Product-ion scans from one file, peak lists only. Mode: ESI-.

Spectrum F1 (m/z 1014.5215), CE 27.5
dominant (60-100%): m/z 306.0765
major (25-60%): m/z 143.0453
minor (5-25%): m/z 74.0235, 99.0553, 128.0343, 160.0065, 179.0454, 210.0879, 254.0781, 272.0888

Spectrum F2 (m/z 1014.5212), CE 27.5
dominant (60-100%): m/z 306.0764
major (25-60%): m/z 128.0343, 143.0452
minor (5-25%): m/z 74.0234, 99.0552, 160.0065, 179.0454, 254.0781, 272.0888, 288.0660

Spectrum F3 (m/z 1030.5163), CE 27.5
dominant (60-100%): m/z 306.0764
major (25-60%): m/z 143.0452
minor (5-25%): m/z 74.0234, 99.0552, 128.0343, 160.0065, 179.0455, 210.0878, 254.0780, 272.0888

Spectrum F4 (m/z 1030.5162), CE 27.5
dominant (60-100%): m/z 306.0764
major (25-60%): m/z 143.0452
minor (5-25%): m/z 74.0234, 99.0552, 128.0342, 160.0065, 179.0454, 210.0878, 254.0781, 272.0887

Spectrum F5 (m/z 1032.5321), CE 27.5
dominant (60-100%): m/z 306.0765
major (25-60%): m/z 143.0453
minor (5-25%): m/z 74.0235, 99.0552, 128.0343, 160.0065, 179.0453, 210.0880, 254.0782, 272.0887

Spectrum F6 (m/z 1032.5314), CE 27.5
dominant (60-100%): m/z 306.0764
major (25-60%): m/z 143.0452
minor (5-25%): m/z 74.0235, 99.0552, 128.0343, 160.0065, 179.0453, 210.0877, 254.0780, 272.0887

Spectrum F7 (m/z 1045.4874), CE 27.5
dominant (60-100%): m/z 593.1511
major (25-60%): m/z 227.0345, 255.0297, 284.0326
minor (5-25%): m/z 285.0389, 594.1550
trace (0-5%): m/z 256.0349

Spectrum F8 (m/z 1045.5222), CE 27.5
dominant (60-100%): m/z 175.0239
major (25-60%): m/z 87.0075, 115.0026
minor (5-25%): m/z 157.0134, 927.4952, 983.5233
trace (0-5%): m/z 139.0029, 277.2168, 941.5045, 965.5093

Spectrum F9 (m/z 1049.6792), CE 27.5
dominant (60-100%): m/z 255.2327, 480.3095
minor (5-25%): m/z 78.9578, 224.0688, 256.2362, 481.3122
trace (0-5%): m/z 152.9948, 168.0423, 554.3469

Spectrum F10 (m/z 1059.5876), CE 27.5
dominant (60-100%): m/z 134.0363, 193.0499
minor (5-25%): m/z 111.0077, 143.0340, 149.0599, 169.0134, 178.0263
trace (0-5%): m/z 97.0283, 194.0532, 205.0347

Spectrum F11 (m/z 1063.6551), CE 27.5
dominant (60-100%): m/z 179.1070, 223.0971
major (25-60%): m/z 385.1504, 677.4970
minor (5-25%): m/z 113.0234, 135.1170, 161.0964, 221.1178, 265.1082, 678.5005

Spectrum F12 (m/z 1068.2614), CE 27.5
dominant (60-100%): m/z 78.9578, 1068.2612
major (25-60%): m/z 134.0462, 255.0297, 284.0326
minor (5-25%): m/z 151.0027, 227.0346, 285.0400, 328.0452, 614.0933

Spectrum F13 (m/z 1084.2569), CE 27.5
dominant (60-100%): m/z 362.9911, 1084.2565
major (25-60%): m/z 78.9578
minor (5-25%): m/z 134.0463, 255.0295, 271.0247, 300.0276, 304.9857, 332.9804, 361.9831

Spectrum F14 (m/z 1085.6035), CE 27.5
dominant (60-100%): m/z 78.9578, 152.9949
major (25-60%): m/z 431.2202
minor (5-25%): m/z 96.9684
trace (0-5%): m/z 150.9793, 171.0058, 432.2235

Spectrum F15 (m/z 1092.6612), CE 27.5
dominant (60-100%): m/z 279.2330, 504.3099
minor (5-25%): m/z 78.9578, 280.2361, 505.3142
trace (0-5%): m/z 152.9951, 277.2172, 578.3474

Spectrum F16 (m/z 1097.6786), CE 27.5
dominant (60-100%): m/z 279.2328, 504.3097
minor (5-25%): m/z 78.9578, 224.0688, 280.2363, 505.3129
trace (0-5%): m/z 152.9948, 168.0424, 242.0793, 578.3477

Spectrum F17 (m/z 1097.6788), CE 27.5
dominant (60-100%): m/z 279.2328, 504.3096
minor (5-25%): m/z 78.9578, 80.9639, 280.2362, 505.3128, 577.2687, 578.2712
trace (0-5%): m/z 94.9795, 225.0069

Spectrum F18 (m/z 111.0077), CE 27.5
dominant (60-100%): m/z 67.0176, 111.0077
trace (0-5%): m/z 52.0457, 68.0125, 68.0210, 83.0125, 85.0289

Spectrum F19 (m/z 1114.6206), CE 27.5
dominant (60-100%): m/z 595.2889
major (25-60%): m/z 78.9578, 152.9949, 279.2328
minor (5-25%): m/z 96.9684, 223.0009, 241.0115, 315.0486, 596.2924
trace (0-5%): m/z 280.2363

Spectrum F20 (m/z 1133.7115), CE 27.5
dominant (60-100%): m/z 255.2327
major (25-60%): m/z 423.2519
minor (5-25%): m/z 78.9578, 110.9842, 167.0107, 256.2364
trace (0-5%): m/z 185.0212, 424.2554

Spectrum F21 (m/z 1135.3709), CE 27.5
dominant (60-100%): m/z 300.0274, 755.2039
major (25-60%): m/z 271.0247
minor (5-25%): m/z 243.0297, 255.0296, 301.0330, 756.2075
trace (0-5%): m/z 151.0030, 178.9978, 272.0291

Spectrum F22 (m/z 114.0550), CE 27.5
dominant (60-100%): m/z 71.0126, 87.0076, 114.0550
minor (5-25%): m/z 59.0125
trace (0-5%): m/z 66.0335, 71.0489, 72.9917, 73.0396, 86.0237

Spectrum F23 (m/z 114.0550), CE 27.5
dominant (60-100%): m/z 114.0549
major (25-60%): m/z 71.0125
minor (5-25%): m/z 71.0489, 73.0394, 86.0235
trace (0-5%): m/z 59.0125, 66.0337, 71.0887, 87.0075

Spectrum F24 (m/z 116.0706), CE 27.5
dominant (60-100%): m/z 73.0282
major (25-60%): m/z 116.0706
minor (5-25%): m/z 99.0076
trace (0-5%): m/z 99.9246

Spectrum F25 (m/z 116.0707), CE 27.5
dominant (60-100%): m/z 73.0282, 116.0706
minor (5-25%): m/z 99.0075
trace (0-5%): m/z 59.0124, 71.0124, 71.0487, 99.9247

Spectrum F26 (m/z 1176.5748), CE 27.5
dominant (60-100%): m/z 306.0765
major (25-60%): m/z 143.0453
minor (5-25%): m/z 99.0552, 128.0343, 160.0066, 179.0456, 210.0880, 254.0780, 272.0888, 288.0657

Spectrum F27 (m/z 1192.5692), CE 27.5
dominant (60-100%): m/z 306.0765
major (25-60%): m/z 143.0453
minor (5-25%): m/z 99.0552, 128.0343, 160.0065, 179.0453, 210.0879, 254.0779, 272.0887, 1192.5663

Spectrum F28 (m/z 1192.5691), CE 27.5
dominant (60-100%): m/z 306.0765
minor (5-25%): m/z 99.0552, 128.0343, 143.0452, 160.0065, 179.0454, 210.0878, 254.0781, 272.0890, 288.0659

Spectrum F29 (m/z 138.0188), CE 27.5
dominant (60-100%): m/z 108.0206, 138.0187
trace (0-5%): m/z 67.0176, 94.0366, 109.0239, 111.0078

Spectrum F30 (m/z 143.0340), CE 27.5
dominant (60-100%): m/z 73.0282
minor (5-25%): m/z 67.0176, 111.0076, 143.0343
trace (0-5%): m/z 74.0312, 99.0438

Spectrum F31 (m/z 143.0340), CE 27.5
dominant (60-100%): m/z 73.0282
minor (5-25%): m/z 67.0176, 111.0078, 143.0341
trace (0-5%): m/z 74.0314, 99.0441

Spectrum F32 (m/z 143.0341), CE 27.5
dominant (60-100%): m/z 73.0282
minor (5-25%): m/z 67.0176, 111.0076, 143.0342
trace (0-5%): m/z 55.0763, 74.0316, 99.0438, 116.0242

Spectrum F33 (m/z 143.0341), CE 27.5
dominant (60-100%): m/z 73.0282
major (25-60%): m/z 67.0176, 111.0077
minor (5-25%): m/z 99.0442, 116.0242, 143.0348
trace (0-5%): m/z 65.0132, 74.0316, 89.0131

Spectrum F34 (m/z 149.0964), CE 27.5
dominant (60-100%): m/z 89.0232, 149.0963
major (25-60%): m/z 71.0126, 133.0649
minor (5-25%): m/z 65.0132, 65.9972, 73.0281, 87.0076, 106.0402, 121.0285

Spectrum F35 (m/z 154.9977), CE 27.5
dominant (60-100%): m/z 83.0126, 111.0077
minor (5-25%): m/z 67.0177, 154.9978
trace (0-5%): m/z 84.0160, 93.0336, 112.0110

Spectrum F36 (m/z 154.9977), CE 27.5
dominant (60-100%): m/z 83.0126, 111.0077
minor (5-25%): m/z 67.0176, 112.0108, 154.9978
trace (0-5%): m/z 84.0158

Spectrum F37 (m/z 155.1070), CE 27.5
dominant (60-100%): m/z 155.1069
minor (5-25%): m/z 93.0334, 114.0551
trace (0-5%): m/z 65.0133, 83.0126, 83.0490, 84.0444, 96.0077, 111.0078, 111.0440

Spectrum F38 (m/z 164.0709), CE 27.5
dominant (60-100%): m/z 147.0442
major (25-60%): m/z 72.0078, 164.0709
minor (5-25%): m/z 121.0285, 148.0476
trace (0-5%): m/z 93.0334, 119.0493, 120.0527, 150.0315

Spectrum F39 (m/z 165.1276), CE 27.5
dominant (60-100%): m/z 121.0284
major (25-60%): m/z 165.1275
minor (5-25%): m/z 57.0332, 93.0334, 111.0804, 119.0493, 122.0305, 137.0232, 149.0087, 150.0313

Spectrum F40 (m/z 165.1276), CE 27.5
dominant (60-100%): m/z 121.0285
minor (5-25%): m/z 93.0334, 111.0801, 119.0493, 122.0602, 137.0235, 147.0443, 149.0086, 150.0312, 165.1274

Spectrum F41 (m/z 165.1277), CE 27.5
dominant (60-100%): m/z 121.0285, 165.1277
major (25-60%): m/z 111.0804
minor (5-25%): m/z 57.0333, 83.0490, 93.0333, 122.0321, 137.0235, 149.0088, 150.0315

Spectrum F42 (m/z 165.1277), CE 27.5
dominant (60-100%): m/z 121.0285
minor (5-25%): m/z 83.0489, 93.0333, 95.0491, 97.0647, 111.0804, 122.0322, 137.0235, 150.0313, 165.1277

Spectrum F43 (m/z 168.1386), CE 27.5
dominant (60-100%): m/z 58.0285
minor (5-25%): m/z 97.0283, 125.0234, 168.1384
trace (0-5%): m/z 65.0020

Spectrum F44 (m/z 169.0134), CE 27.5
dominant (60-100%): m/z 65.0020, 97.0283
major (25-60%): m/z 169.0134
minor (5-25%): m/z 136.9870
trace (0-5%): m/z 98.0316

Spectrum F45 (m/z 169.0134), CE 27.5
dominant (60-100%): m/z 65.0020, 97.0283
major (25-60%): m/z 169.0134
minor (5-25%): m/z 136.9870
trace (0-5%): m/z 66.0054, 98.0317, 125.0234

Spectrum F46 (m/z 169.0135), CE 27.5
dominant (60-100%): m/z 65.0020, 97.0283
major (25-60%): m/z 169.0134
minor (5-25%): m/z 136.9871
trace (0-5%): m/z 66.0053, 98.0317, 125.0232

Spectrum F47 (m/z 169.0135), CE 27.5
dominant (60-100%): m/z 97.0283
major (25-60%): m/z 65.0020, 169.0134
minor (5-25%): m/z 125.0235, 136.9870
trace (0-5%): m/z 66.0336, 98.0318, 110.0238, 142.0400, 143.0353

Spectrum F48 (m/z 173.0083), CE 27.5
dominant (60-100%): m/z 111.0076
minor (5-25%): m/z 67.0176, 72.9918, 85.0282, 93.0334, 154.9977
trace (0-5%): m/z 83.0126, 99.0076, 112.0109, 173.0085

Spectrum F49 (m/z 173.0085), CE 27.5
dominant (60-100%): m/z 111.0076
major (25-60%): m/z 93.0334
minor (5-25%): m/z 67.0176, 72.9918, 85.0283, 154.9977
trace (0-5%): m/z 83.0125, 99.0075, 112.0111, 173.0084

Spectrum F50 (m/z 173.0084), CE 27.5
dominant (60-100%): m/z 111.0077
minor (5-25%): m/z 67.0176, 85.0282, 93.0333, 154.9977, 173.0084
trace (0-5%): m/z 72.9918, 83.0126, 99.0073, 112.0110

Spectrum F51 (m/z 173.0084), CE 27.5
dominant (60-100%): m/z 111.0077
minor (5-25%): m/z 67.0176, 72.9918, 85.0283, 154.9977, 173.0083
trace (0-5%): m/z 83.0126, 101.0233, 112.0110, 129.0185

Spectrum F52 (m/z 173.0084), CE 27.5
dominant (60-100%): m/z 111.0077
minor (5-25%): m/z 72.9918, 85.0283, 154.9977
trace (0-5%): m/z 67.0176, 83.0126, 101.0233, 112.0110, 129.0185, 173.0084

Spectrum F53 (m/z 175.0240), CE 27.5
dominant (60-100%): m/z 87.0075, 115.0026
major (25-60%): m/z 59.0125, 71.0125
minor (5-25%): m/z 72.9918, 175.0242
trace (0-5%): m/z 73.0283, 85.0283, 112.9870, 116.0059

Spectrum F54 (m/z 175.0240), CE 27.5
dominant (60-100%): m/z 87.0075
major (25-60%): m/z 115.0026
minor (5-25%): m/z 59.0125, 71.0126
trace (0-5%): m/z 72.9918, 73.0282, 88.0110, 175.0240

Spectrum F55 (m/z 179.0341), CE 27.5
dominant (60-100%): m/z 135.0442
minor (5-25%): m/z 71.0125, 87.0076, 99.0076, 134.0363, 136.0475, 161.0446, 179.0343
trace (0-5%): m/z 85.0284, 107.0497

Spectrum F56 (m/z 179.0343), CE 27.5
dominant (60-100%): m/z 135.0442
minor (5-25%): m/z 71.0126, 87.0075, 99.0076, 134.0364, 136.0475, 161.0447, 179.0343
trace (0-5%): m/z 59.0125, 85.0283

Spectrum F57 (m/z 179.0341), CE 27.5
dominant (60-100%): m/z 135.0442
minor (5-25%): m/z 87.0076, 134.0364, 136.0475, 179.0343
trace (0-5%): m/z 91.0541, 107.0493, 108.0205, 109.0286, 161.0447

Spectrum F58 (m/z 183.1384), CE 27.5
dominant (60-100%): m/z 183.1384
trace (0-5%): m/z 59.0125, 65.0132, 111.0441, 111.0803, 112.0393, 121.0649, 139.1120, 156.0559, 157.0509

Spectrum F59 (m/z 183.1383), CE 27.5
dominant (60-100%): m/z 183.1383
trace (0-5%): m/z 111.0071, 112.0393, 124.0394, 156.0548, 168.0062

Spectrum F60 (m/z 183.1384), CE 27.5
dominant (60-100%): m/z 183.1383

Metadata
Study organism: Polygonatum cyrtonema
MS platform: Q Exactive
Data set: Reference metabolome of Polygonatum cyrtonema, several tissues, redundant spectra removed
